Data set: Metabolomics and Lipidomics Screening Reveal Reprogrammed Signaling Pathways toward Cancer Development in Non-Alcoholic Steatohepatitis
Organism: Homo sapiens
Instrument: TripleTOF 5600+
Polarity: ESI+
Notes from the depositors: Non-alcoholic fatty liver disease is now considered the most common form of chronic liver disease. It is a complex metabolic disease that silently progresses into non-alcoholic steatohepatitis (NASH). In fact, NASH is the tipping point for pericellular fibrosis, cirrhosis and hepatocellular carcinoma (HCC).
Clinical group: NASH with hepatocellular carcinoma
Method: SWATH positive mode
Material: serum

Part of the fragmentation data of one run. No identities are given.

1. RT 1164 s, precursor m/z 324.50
59.061 8
81.070 3
91.055 6
112.895 5
114.894 4
147.082 13
149.024 12
163.076 4
175.113 4
177.116 3
199.170 3
205.088 5
227.201 11
240.268 5
243.222 3
253.144 3
279.164 5
279.234 16
283.187 4
297.249 9
300.991 4
301.143 49
302.144 6
303.147 4
304.299 15
305.306 5
306.249 6
307.254 7
312.325 3
316.230 3
317.117 100
318.120 28
319.120 16
319.225 7

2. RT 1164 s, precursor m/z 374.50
106.084 29
129.016 39
129.053 16
135.116 12
149.021 74
163.075 37
167.034 14
185.080 59
227.200 74
228.204 16
259.151 43
266.997 18
273.067 29
281.046 12
299.158 21
305.242 13
313.255 12
331.262 13
341.095 12
341.258 18
349.278 25
350.303 15
355.068 45
355.283 34
356.286 24
356.389 16
359.248 12
361.224 26
361.307 12
362.235 18
368.313 100
369.226 14
369.315 32
370.311 12
371.225 27
371.314 16

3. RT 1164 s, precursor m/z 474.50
163.077 19
181.049 34
207.065 30
227.202 37
235.064 27
253.070 75
279.231 24
309.135 67
341.019 67
341.306 92
342.020 23
342.313 19
383.208 100
384.210 22
401.337 22
403.321 27
411.328 20
421.330 21
423.321 19
427.321 22
429.088 42
429.333 27
437.336 23
439.346 25
445.119 61
445.335 43
446.121 30
447.349 43
457.279 76
459.183 20
459.277 38
461.324 44
463.338 59
464.317 63
465.350 62
471.324 35

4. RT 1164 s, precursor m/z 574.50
104.107 10
279.159 10
279.236 16
301.142 75
302.150 21
317.117 100
318.124 24
503.254 19
517.392 10
519.411 11
533.386 10
550.633 40
551.375 16
551.632 22
555.359 11
556.370 14
557.290 13
557.453 14
558.235 14
559.293 16
559.478 31
560.394 11
560.483 12
561.323 15
561.491 24
562.329 99
563.339 71
564.344 26
564.415 12
565.346 23
566.364 14
567.307 19
569.432 12
570.433 17
571.339 21

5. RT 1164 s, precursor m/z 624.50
184.071 18
221.083 16
222.080 8
281.049 10
355.069 60
356.075 21
357.068 19
400.985 9
557.442 10
563.344 8
589.365 8
591.400 10
601.467 9
602.396 8
603.386 8
605.416 17
607.385 20
608.429 10
609.452 10
610.182 100
611.182 60
611.344 14
612.183 29
612.372 10
613.187 21
613.411 16
614.194 12
614.450 10
615.283 8
615.443 18
616.177 19
616.444 9
617.453 13
619.486 12
620.435 18
621.421 10

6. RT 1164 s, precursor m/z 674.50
184.072 100
341.016 16
355.071 14
429.090 24
430.089 15
651.437 16
652.455 18
653.363 15
653.445 23
655.344 16
655.385 28
656.388 23
657.353 15
658.459 14
659.382 19
660.400 15
661.398 15
661.443 22
662.438 12
663.414 18
664.461 45
665.395 18
665.459 12
666.443 16
667.385 12
669.392 18
670.388 14
671.326 17
672.371 15

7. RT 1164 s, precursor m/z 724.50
133.084 3
184.074 69
185.078 5
562.316 4
673.429 3
682.460 7
683.472 4
684.461 4
700.405 5
701.404 4
701.560 15
702.485 3
702.568 7
703.578 100
704.418 4
704.576 59
705.410 3
705.584 16
706.580 6
707.541 5
708.491 4
710.470 5
711.363 5
712.523 4
713.483 5
714.396 4
717.220 4
717.368 4
717.546 9
718.521 4
720.450 3
721.446 4
722.509 16

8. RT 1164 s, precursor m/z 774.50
184.074 9
281.048 6
558.238 8
562.332 9
639.235 7
711.447 8
749.501 6
750.535 12
752.485 10
754.517 6
755.495 10
756.524 8
758.218 19
759.225 14
759.387 8
760.211 13
760.511 10
761.218 8
761.438 10
762.477 8
763.528 6
764.414 10
765.501 8
766.307 5
766.372 5
766.528 100
767.528 58
768.545 18
769.296 7
769.478 5
771.503 8

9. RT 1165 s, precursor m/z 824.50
184.071 7
787.420 4
793.548 10
794.526 4
802.379 7
802.598 6
803.623 4
804.372 6
805.104 6
805.562 5
806.567 7
806.650 4
807.493 8
810.556 100
811.560 31
812.564 17
813.518 4
813.565 5
814.552 4
815.573 4
816.490 6
816.568 6
816.600 5
817.488 7
817.627 7
818.544 7
820.492 4
821.503 7
821.630 5

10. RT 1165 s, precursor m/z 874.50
284.337 5
495.248 7
560.476 5
562.335 9
575.502 7
602.476 5
603.538 8
605.233 5
627.526 5
650.534 5
674.393 5
678.415 7
687.432 8
736.393 5
838.545 6
850.577 17
852.596 11
853.021 6
853.519 10
853.619 9
854.583 100
855.583 37
856.565 16
857.590 10
858.552 8
859.532 6
860.523 8
861.540 9
865.294 6
865.488 6
867.574 12
868.503 6
869.565 18
870.563 11
871.544 10
872.663 7

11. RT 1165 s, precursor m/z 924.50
479.259 18
546.512 19
562.317 29
627.527 59
628.529 39
634.412 35
636.419 17
674.393 20
690.377 32
691.422 21
692.376 28
696.369 35
700.406 17
710.343 26
752.351 19
768.315 26
772.296 24
828.286 22
838.274 17
879.283 23
882.219 18
903.442 26
909.554 40
912.741 21
916.525 21
919.053 39
919.353 18
919.553 100
920.548 46
920.620 31
921.562 36
921.653 36
922.051 23
922.306 18
922.530 40
922.649 21

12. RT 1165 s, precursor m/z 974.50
470.573 32
542.504 28
544.495 33
562.329 54
622.439 21
632.399 27
678.384 43
692.358 25
694.352 25
742.583 23
826.260 27
844.238 21
846.258 31
848.220 28
858.213 24
902.203 25
906.203 25
912.190 27
916.187 36
920.182 47
936.180 27
948.518 26
957.614 35
957.758 33
958.179 22
962.787 22
963.574 100
964.201 22
964.600 74
965.390 29
966.525 48
969.603 22
970.627 37
972.120 39

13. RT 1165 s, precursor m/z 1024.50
533.239 36
558.240 40
562.333 80
563.334 50
741.528 60
742.540 53
862.243 31
944.187 33
970.117 41
974.131 33
976.933 44
1000.639 50
1002.559 100
1003.382 33
1003.548 83
1003.830 28
1004.938 45
1005.490 67
1005.621 59
1006.055 28
1006.650 33
1007.649 28
1008.897 39
1010.068 45
1010.674 90
1011.541 34
1012.097 39
1012.664 45
1013.549 34
1014.957 45
1015.519 28
1017.593 31
1018.600 34
1019.592 67
1020.653 45
1022.371 34

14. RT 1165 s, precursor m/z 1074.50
112.894 10
558.234 37
558.445 15
560.243 18
562.321 81
620.377 54
739.546 33
741.545 34
742.483 17
902.988 9
962.150 29
992.061 10
994.122 19
1050.843 20
1051.571 30
1051.640 80
1054.247 30
1054.752 10
1055.261 100
1056.266 10
1056.711 40
1056.904 20
1058.571 30
1059.931 30
1061.596 60
1063.541 46
1064.732 70
1066.590 30
1066.687 40
1067.566 91
1068.113 10
1068.643 50
1068.745 20
1069.595 76
1070.657 50
1072.599 20

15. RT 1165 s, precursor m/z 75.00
53.002 14
53.039 10
55.054 10
59.048 100
60.050 14
60.077 6
61.032 14
67.055 6
69.044 31
70.065 3
72.082 4

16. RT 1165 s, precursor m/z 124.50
53.036 3
55.054 6
56.047 3
58.065 26
59.048 31
59.072 14
65.037 100
66.041 6
72.080 8
73.064 9
77.037 8
79.052 8
80.024 10
80.048 5
89.059 5
91.054 7
92.051 3
93.034 26
93.058 5
94.036 3
97.063 3
100.075 4
103.052 4
106.063 5
107.071 4
108.076 7
109.011 6
109.075 9
114.090 6
117.075 6
118.084 55
119.087 6
121.027 83
122.032 8
122.093 7

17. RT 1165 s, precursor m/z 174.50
55.053 4
57.069 4
59.048 4
65.038 18
66.040 4
73.064 7
77.038 4
91.054 6
93.032 5
102.090 6
105.069 7
107.050 6
112.896 4
115.056 3
121.028 24
122.034 6
130.066 4
131.086 6
132.080 4
133.064 3
135.045 12
135.101 5
137.103 3
145.096 5
149.023 100
149.118 6
150.026 30
151.027 5
151.112 6
158.099 6
158.154 43
159.157 5
163.042 4
163.123 4
164.141 8
170.096 4

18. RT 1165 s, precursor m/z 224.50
57.070 5
65.039 6
73.065 3
77.038 5
93.070 4
119.088 3
121.029 16
129.071 3
149.025 100
150.028 11
159.068 3
173.085 4
175.144 3
177.128 6
205.159 20
206.164 4
217.109 4
219.176 4
220.185 5

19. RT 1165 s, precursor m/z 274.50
121.030 5
149.023 100
150.026 14
205.086 8

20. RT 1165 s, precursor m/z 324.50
59.059 4
91.053 7
109.100 4
112.895 10
121.100 4
147.079 17
149.023 14
163.074 5
175.109 6
199.124 4
221.114 5
227.197 15
228.091 4
240.270 4
243.203 4
253.145 5
279.159 8
279.227 11
297.241 8
301.000 7
301.140 47
302.144 12
303.141 6
304.297 20
305.301 10
307.248 6
310.216 5
312.266 5
312.326 8
314.253 4
314.340 5
316.210 5
317.114 100
318.118 33
319.116 19
319.217 5

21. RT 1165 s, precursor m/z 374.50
88.074 14
106.085 22
112.892 11
129.016 26
129.052 13
133.099 11
135.116 12
149.021 64
163.073 29
167.032 16
185.079 37
199.071 11
221.155 14
227.199 70
228.203 13
259.153 30
260.161 11
266.995 11
273.063 32
281.052 11
299.160 11
331.262 19
335.253 11
341.085 11
349.273 15
355.069 22
355.281 38
356.387 22
360.341 11
361.223 21
361.303 17
362.229 11
368.314 100
369.318 30
369.382 11
371.223 28

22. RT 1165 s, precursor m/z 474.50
147.069 21
181.051 39
184.075 18
207.067 25
221.152 23
227.201 44
235.064 21
253.071 58
309.132 60
341.020 44
341.305 100
342.312 28
383.205 86
384.211 25
385.312 18
401.323 22
403.316 20
419.316 19
421.331 21
429.088 44
429.327 39
437.337 33
445.116 65
445.332 34
446.121 26
447.121 19
447.346 48
451.354 19
457.280 57
458.268 31
459.270 23
461.322 40
462.148 18
463.347 40
464.321 50
465.345 70

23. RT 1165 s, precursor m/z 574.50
104.106 4
149.022 5
205.087 4
279.162 11
279.233 3
301.144 31
302.146 6
317.117 100
318.123 21
319.120 11
319.229 4
503.252 10
519.412 3
534.386 3
535.400 4
541.286 4
550.626 11
551.639 6
553.322 3
555.358 3
558.243 5
559.478 7
561.489 7
562.328 50
562.503 4
563.338 30
564.334 9
565.347 8
567.386 4
568.328 3
569.308 6
569.418 4
570.433 4
571.335 3

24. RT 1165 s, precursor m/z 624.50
184.073 15
221.082 14
266.996 9
281.047 9
281.249 8
317.116 8
335.198 9
355.069 69
356.071 17
357.068 17
556.448 7
562.328 12
600.456 8
602.407 17
603.407 8
605.267 7
605.382 13
607.367 13
608.468 7
609.418 8
610.182 100
611.180 71
612.172 50
612.335 7
613.186 23
615.436 15
616.169 10
616.441 10
617.174 7
617.434 25
618.407 9
619.398 11
619.495 13
620.429 10
621.381 15
622.386 10

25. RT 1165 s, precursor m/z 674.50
184.073 100
341.017 13
355.070 12
383.211 10
429.086 18
431.088 11
461.353 10
563.328 10
620.407 10
624.424 11
633.360 13
651.411 25
652.445 21
653.420 15
654.458 10
655.396 37
657.363 17
657.435 15
661.422 15
663.393 9
664.464 27
665.469 15
666.379 11
666.455 10
667.360 10
669.337 16
671.399 10
671.456 16
672.324 10

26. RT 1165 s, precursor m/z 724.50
184.073 69
185.076 5
562.327 8
678.436 4
682.461 5
700.523 3
701.244 3
701.562 16
702.558 7
703.574 100
704.580 48
705.462 6
705.580 12
706.128 3
706.559 6
708.484 7
709.407 4
709.495 4
710.416 4
713.492 7
717.550 7
718.558 3
721.422 3
722.496 32

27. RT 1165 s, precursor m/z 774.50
89.059 4
133.087 5
177.111 5
184.077 9
281.056 5
284.335 6
291.230 5
393.223 6
503.098 6
558.230 5
562.330 10
563.329 10
749.501 17
750.502 9
751.493 8
752.523 6
754.550 4
755.499 4
756.423 6
758.222 18
758.499 4
758.550 4
759.563 6
760.228 7
760.581 4
761.194 5
761.548 6
762.214 6
762.548 11
763.571 6
764.336 5
765.430 4
766.529 100
767.324 6
767.530 47
768.525 16

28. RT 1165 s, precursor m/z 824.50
184.072 7
479.255 6
562.317 6
666.483 3
741.536 7
771.051 4
793.512 4
793.556 4
795.531 4
796.551 7
800.571 5
801.437 6
801.598 5
802.589 9
804.426 5
806.571 6
808.482 4
808.578 4
809.531 5
810.551 100
811.556 45
812.557 17
813.550 12
814.438 6
814.568 10
815.678 4
816.258 4
816.559 7
817.637 5
818.611 9
819.482 4
820.490 6
820.538 10
821.465 13
822.570 5

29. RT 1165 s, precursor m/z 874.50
284.332 6
495.238 6
562.332 10
618.439 7
627.536 9
632.439 7
671.450 8
673.460 7
676.400 10
719.456 6
838.575 11
850.591 12
851.280 6
851.592 9
852.523 6
852.599 12
853.595 15
854.585 100
855.584 42
856.588 17
858.595 8
860.517 8
860.622 7
862.599 8
863.541 6
863.626 8
864.512 8
864.601 8
865.441 7
865.571 6
867.469 5
867.581 9
868.565 12
869.555 14
870.598 13
872.540 9

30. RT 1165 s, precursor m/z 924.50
558.235 14
562.327 49
563.332 22
627.532 50
629.544 31
690.388 41
692.379 49
694.387 25
696.371 34
710.351 17
712.337 17
748.351 18
752.350 17
780.274 15
786.279 15
808.303 34
828.265 22
830.273 23
839.344 18
842.267 18
856.321 21
900.634 16
902.509 32
904.511 20
905.455 29
906.259 21
907.233 38
911.524 19
916.596 24
916.977 16
919.543 100
920.567 72
921.567 19
921.664 42
922.011 28
922.592 27

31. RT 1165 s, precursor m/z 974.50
547.351 23
558.236 23
560.486 23
562.328 100
563.341 31
676.394 43
688.390 31
690.373 25
692.382 33
694.371 44
708.340 35
710.341 29
725.575 22
782.330 35
842.261 32
844.208 32
900.194 35
904.177 35
906.191 38
918.163 31
951.520 34
952.439 26
953.599 30
954.655 47
955.550 43
956.165 25
956.608 30
958.128 30
960.217 51
960.546 26
961.456 34
962.645 28
963.566 47
964.596 39
965.565 30
966.627 41

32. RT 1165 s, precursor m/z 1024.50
495.244 27
520.277 22
524.369 29
546.353 19
555.231 19
558.243 26
559.252 34
562.330 100
563.336 55
741.522 43
862.205 19
899.955 19
958.791 20
962.170 24
984.118 20
1002.022 20
1002.797 20
1003.519 35
1004.114 20
1005.722 50
1006.756 25
1006.815 20
1007.576 40
1007.639 25
1008.671 38
1009.504 30
1010.035 35
1010.555 25
1010.610 25
1013.413 25
1015.641 20
1016.634 20
1016.814 20
1017.586 41
1019.130 25
1020.835 38

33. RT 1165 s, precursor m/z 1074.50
546.356 16
558.243 21
562.331 100
563.326 38
742.521 17
944.728 16
962.210 24
996.107 16
1010.071 16
1032.101 16
1051.610 21
1051.839 16
1052.875 17
1055.296 21
1056.461 21
1056.728 21
1056.985 37
1057.678 33
1058.473 29
1059.648 44
1059.787 21
1060.666 33
1062.458 17
1062.661 48
1063.657 33
1064.519 17
1064.758 31
1065.668 17
1066.436 17
1066.580 23
1066.918 29
1067.225 25
1067.834 21
1069.350 17
1072.422 29
1072.648 25

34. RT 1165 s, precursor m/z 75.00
52.031 6
53.001 20
53.038 9
56.050 6
58.038 8
59.049 100
60.046 8
60.081 4
61.035 9
69.044 15
70.063 9
72.044 5
72.081 14

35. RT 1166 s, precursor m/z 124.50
55.054 4
58.066 42
59.049 34
59.072 16
60.051 3
61.031 7
65.039 100
66.042 10
72.081 18
73.064 18
77.039 8
79.057 4
80.025 9
80.052 10
89.062 6
91.055 11
92.051 7
93.033 17
93.060 4
100.076 6
103.055 4
106.065 7
107.071 8
108.080 7
109.010 7
114.089 10
115.057 4
116.060 4
117.078 4
118.086 67
119.089 9
120.082 9
121.028 94
121.072 4
122.033 6
122.096 7

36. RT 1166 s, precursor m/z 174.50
65.039 12
73.065 7
79.058 3
89.057 5
93.034 5
93.068 7
102.091 7
105.069 4
107.049 5
112.895 5
117.085 3
119.049 4
120.083 4
121.030 15
121.092 4
128.060 4
129.070 4
131.081 4
133.066 4
135.045 12
135.099 6
143.107 4
145.100 6
149.024 100
150.027 19
152.143 5
156.086 9
157.090 6
158.096 6
158.155 40
159.156 5
161.096 4
163.039 6
163.118 5
170.099 6
171.152 4

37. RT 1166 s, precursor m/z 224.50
57.069 4
65.037 4
91.052 4
95.085 3
119.085 5
121.028 15
121.100 3
145.100 4
149.023 100
150.026 10
159.065 6
177.055 4
205.160 24
206.162 6
217.107 5
219.177 5
220.184 9

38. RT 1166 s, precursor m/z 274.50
121.027 4
149.022 100
150.026 17
205.086 6

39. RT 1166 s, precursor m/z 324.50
59.059 6
91.052 8
112.895 7
114.892 5
147.081 13
149.021 12
175.111 5
199.169 4
205.086 7
212.238 5
227.116 5
227.199 18
239.197 4
261.222 4
279.228 22
280.236 4
283.251 6
289.229 5
291.236 5
295.230 5
296.267 5
297.241 9
300.991 6
301.140 54
302.142 10
302.234 5
304.300 17
305.313 6
307.254 10
312.307 4
313.240 8
317.114 100
318.116 23
319.110 13
320.120 5
321.126 6

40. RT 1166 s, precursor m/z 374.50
88.076 15
106.088 33
129.017 33
129.052 18
149.022 71
163.074 24
185.081 44
195.138 17
227.201 89
228.206 14
247.217 13
259.156 36
266.998 15
273.069 36
279.233 17
303.290 12
307.264 14
331.262 41
333.266 15
335.266 13
343.258 16
347.259 13
349.275 30
350.303 16
354.302 13
355.068 16
355.283 35
356.287 13
356.393 19
361.219 18
365.271 13
368.268 15
368.313 100
369.327 29
371.226 26
372.211 16
